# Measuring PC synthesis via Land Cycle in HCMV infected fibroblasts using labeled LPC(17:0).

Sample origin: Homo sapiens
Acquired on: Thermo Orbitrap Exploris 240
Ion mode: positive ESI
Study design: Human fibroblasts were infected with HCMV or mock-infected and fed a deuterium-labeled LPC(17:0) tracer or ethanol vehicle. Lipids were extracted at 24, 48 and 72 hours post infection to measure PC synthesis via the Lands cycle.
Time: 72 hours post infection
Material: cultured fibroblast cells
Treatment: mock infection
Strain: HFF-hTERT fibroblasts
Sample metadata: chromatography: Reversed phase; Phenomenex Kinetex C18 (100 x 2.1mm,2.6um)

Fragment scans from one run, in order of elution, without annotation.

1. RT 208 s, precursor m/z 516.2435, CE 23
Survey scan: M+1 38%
62.9443	1.8
130.0899	1.4
137.9640	1.6
215.0756	1.7
228.9663	2.0
422.9633	2.0
452.3388	1.4
516.2429	100.0

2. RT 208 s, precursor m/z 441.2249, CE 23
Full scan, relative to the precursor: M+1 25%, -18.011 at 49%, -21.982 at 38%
217.9342	3.6
228.9571	7.7
228.9719	8.2
246.1940	3.3
284.2747	3.2
310.7137	3.1
386.2113	3.3
415.2864	3.8
419.7692	3.4
441.2246	100.0

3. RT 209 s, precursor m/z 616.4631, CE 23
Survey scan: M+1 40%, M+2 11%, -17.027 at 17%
82.8663	73.4
117.0914	81.9
159.9226	74.8
211.2344	77.2
228.9683	100.0
307.6710	77.3
318.7096	73.3
527.3001	77.3
568.3505	79.2
589.1946	81.1

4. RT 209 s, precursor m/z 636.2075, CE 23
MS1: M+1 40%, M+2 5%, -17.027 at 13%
102.9833	6.8
143.9128	8.3
149.0232	10.6
228.9645	19.3
619.1807	100.0

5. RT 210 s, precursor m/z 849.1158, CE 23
117.0910	14.2
175.1332	7.3
201.0721	3.3
202.0888	4.1
228.9622	4.3
233.1749	3.7
791.1567	100.0
792.1608	3.3

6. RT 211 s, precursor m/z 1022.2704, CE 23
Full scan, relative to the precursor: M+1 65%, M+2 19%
193.0495	8.4
385.0919	8.4
429.1179	8.4
1005.2435	100.0
1006.2476	5.5

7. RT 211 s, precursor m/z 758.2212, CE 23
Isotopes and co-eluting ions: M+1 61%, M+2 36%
80.9479	9.5
139.0007	5.3
149.0448	13.3
151.0016	5.0
221.0851	17.0
228.9656	27.3
239.0949	13.0
281.0512	48.6
299.0615	100.0
341.0181	15.3
355.0694	57.8
359.0280	36.1
374.9240	5.6
399.2365	5.2
415.0363	33.5
416.0826	5.8
429.0879	66.7
474.7870	5.6
503.1078	62.1
682.5463	6.0
758.2224	6.8

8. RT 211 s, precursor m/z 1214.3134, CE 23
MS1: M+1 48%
193.0495	13.2
228.9702	3.7
385.0928	9.9
429.1191	6.7
577.1349	7.5
621.1599	8.8
791.1566	10.1
792.1588	4.0
1197.2841	100.0
1198.2899	10.5

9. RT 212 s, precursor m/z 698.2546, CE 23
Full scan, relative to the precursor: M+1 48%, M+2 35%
228.9669	100.0
280.9214	71.3
295.1051	93.0
343.9063	68.6
369.1233	81.4
380.2124	77.1
670.2423	88.6

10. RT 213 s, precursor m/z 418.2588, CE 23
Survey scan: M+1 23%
150.0228	56.2
228.9688	100.0
245.1954	56.5
295.7967	49.2
329.0701	45.5
342.8687	51.7
349.9336	55.7
355.1047	49.7

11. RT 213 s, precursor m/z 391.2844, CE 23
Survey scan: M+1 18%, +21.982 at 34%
55.3311	81.2
68.4313	78.1
89.7419	100.0
96.4347	83.7
100.1454	88.8
111.6875	84.6
143.9137	85.3
227.2514	84.6

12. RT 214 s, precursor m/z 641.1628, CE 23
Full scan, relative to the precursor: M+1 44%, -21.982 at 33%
182.7820	2.1
336.6855	2.1
533.2174	2.3
641.1622	100.0

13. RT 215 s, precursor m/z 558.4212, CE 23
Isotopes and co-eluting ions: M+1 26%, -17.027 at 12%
59.0492	87.5
108.0720	44.3
117.0910	70.2
175.1664	45.9
202.0891	84.1
213.1406	45.0
228.9664	100.0
278.0684	40.0
278.1437	42.1

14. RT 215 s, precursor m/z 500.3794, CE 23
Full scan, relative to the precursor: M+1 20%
66.7457	99.0
80.4073	80.0
90.7786	100.0
97.1910	92.9
99.0463	82.6
141.8758	86.8
169.4908	94.1
297.4088	78.9

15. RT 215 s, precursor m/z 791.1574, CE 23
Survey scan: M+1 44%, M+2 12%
791.1557	100.0

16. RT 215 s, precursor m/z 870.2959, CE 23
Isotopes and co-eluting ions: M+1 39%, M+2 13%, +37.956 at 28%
102.1276	100.0
150.1391	15.9
166.8102	14.0
193.7935	16.0
202.0890	22.0
228.9635	44.8
255.9995	13.2
289.8456	15.3
442.1644	13.6
487.5597	14.2
686.3704	12.5
764.9226	17.7
777.3491	15.3

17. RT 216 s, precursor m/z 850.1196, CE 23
98.1020	3.1
101.9557	3.3
125.1164	3.9
133.0587	3.6
184.8716	3.6
217.7661	4.1
262.8853	3.6
791.1535	6.4
792.1600	100.0

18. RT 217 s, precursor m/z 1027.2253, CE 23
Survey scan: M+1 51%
163.8861	1.2
228.9681	1.1
234.9242	1.0
237.9809	1.3
249.9092	1.1
298.2639	1.3
791.1600	4.3
792.1592	2.0
963.3224	1.1
1027.2253	100.0

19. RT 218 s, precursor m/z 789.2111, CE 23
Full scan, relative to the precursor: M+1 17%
193.0502	10.7
194.0528	13.5
195.0551	5.6
202.0779	17.8
203.0818	3.2
228.9615	3.3
771.1850	9.2
772.1842	100.0

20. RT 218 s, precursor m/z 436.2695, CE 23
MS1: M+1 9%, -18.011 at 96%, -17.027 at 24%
52.8989	15.8
157.8611	17.3
202.0780	100.0
374.0710	15.5

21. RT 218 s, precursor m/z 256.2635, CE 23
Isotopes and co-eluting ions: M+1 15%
202.0778	1.1
256.2633	100.0

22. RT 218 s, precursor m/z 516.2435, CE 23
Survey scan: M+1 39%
89.8747	2.3
161.9075	2.7
202.0779	16.0
228.9708	3.3
272.3291	2.2
457.2317	4.0
516.2428	100.0

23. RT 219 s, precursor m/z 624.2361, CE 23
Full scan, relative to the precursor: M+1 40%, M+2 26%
67.9773	16.8
85.0723	16.5
196.0585	15.7
198.8958	15.0
202.0777	100.0
216.9269	18.6
228.9694	43.2
272.2919	16.7
272.7270	16.3
353.0455	18.8
385.9956	17.7

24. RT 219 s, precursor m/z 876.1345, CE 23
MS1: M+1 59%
139.8774	3.4
170.9753	3.8
202.0779	24.5
263.7119	3.4
294.9036	4.2
348.4070	3.6
403.8889	4.3
628.2089	3.5
711.5182	3.8
791.1562	100.0
792.1630	5.1

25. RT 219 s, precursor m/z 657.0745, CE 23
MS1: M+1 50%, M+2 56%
80.9478	69.5
91.9676	16.4
184.1581	12.5
202.0779	100.0
228.9626	22.8
325.4006	13.9

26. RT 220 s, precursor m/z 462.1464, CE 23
63.2129	17.6
67.1374	18.9
97.8314	17.0
100.1473	19.8
106.1475	18.2
109.7242	19.7
139.7623	19.1
202.0779	100.0
345.2624	19.3
351.5990	18.4

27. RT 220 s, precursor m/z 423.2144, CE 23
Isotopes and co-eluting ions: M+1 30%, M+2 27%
76.0908	6.0
78.0048	6.6
122.9084	6.1
166.1052	6.2
188.0460	6.8
288.7682	5.7
400.6872	6.6
423.2138	100.0

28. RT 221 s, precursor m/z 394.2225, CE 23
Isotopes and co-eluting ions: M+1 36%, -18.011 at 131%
102.0457	58.7
138.8152	56.2
228.9608	100.0

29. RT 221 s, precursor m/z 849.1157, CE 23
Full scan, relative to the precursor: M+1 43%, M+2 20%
117.0911	3.5
791.1565	100.0
792.1585	3.5

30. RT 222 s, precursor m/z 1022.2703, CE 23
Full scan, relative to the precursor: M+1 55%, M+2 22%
193.0498	9.6
385.0917	11.0
429.1180	9.6
1005.2430	100.0
1006.2425	5.8

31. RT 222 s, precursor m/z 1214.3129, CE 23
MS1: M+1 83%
193.0495	9.4
385.0913	11.6
429.1174	4.1
577.1330	9.8
621.1590	11.3
791.1566	10.4
792.1594	3.5
1197.2844	100.0
1198.2905	6.7

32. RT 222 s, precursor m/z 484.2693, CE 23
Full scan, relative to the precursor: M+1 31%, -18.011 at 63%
228.9616	100.0
229.9020	25.7

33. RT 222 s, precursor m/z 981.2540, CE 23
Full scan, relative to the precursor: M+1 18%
193.0500	12.2
202.0889	6.2
203.0709	4.6
221.8236	4.1
228.9659	5.6
235.0367	4.1
379.2488	4.0
379.4500	4.3
385.0905	6.7
386.0949	9.1
387.0984	6.2
529.9884	4.9
690.1434	4.2
791.1580	14.7
890.5427	4.4
908.0721	4.0
963.2279	5.3
964.2262	100.0

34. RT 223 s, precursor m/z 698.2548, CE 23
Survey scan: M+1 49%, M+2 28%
78.9198	22.2
85.9660	22.6
155.9725	22.0
223.8972	22.4
228.9667	100.0
239.0946	22.4
295.1043	25.5
397.3238	25.2
404.1413	23.1

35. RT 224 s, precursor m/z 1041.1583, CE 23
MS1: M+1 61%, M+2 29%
228.9681	3.2
791.1616	4.3
983.1989	100.0
984.2030	4.3

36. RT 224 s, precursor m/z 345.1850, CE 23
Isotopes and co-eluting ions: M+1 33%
62.0785	74.2
122.0461	72.7
124.9822	75.8
205.7557	85.3
228.9594	84.1
228.9727	79.2
345.1812	100.0

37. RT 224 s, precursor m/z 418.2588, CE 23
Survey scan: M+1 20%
68.0401	92.7
180.2118	100.0
183.7760	100.0
228.9701	80.6
238.7980	90.0
334.7814	84.4

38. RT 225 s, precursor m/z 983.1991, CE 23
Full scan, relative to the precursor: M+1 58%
228.9659	0.8
983.1988	100.0

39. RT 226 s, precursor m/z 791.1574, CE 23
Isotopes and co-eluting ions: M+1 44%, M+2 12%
791.1560	100.0

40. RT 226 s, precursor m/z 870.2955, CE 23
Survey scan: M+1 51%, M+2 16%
102.1276	100.0
179.9101	16.3
209.9499	17.3
228.9609	40.6
228.9736	27.7
303.7600	18.0
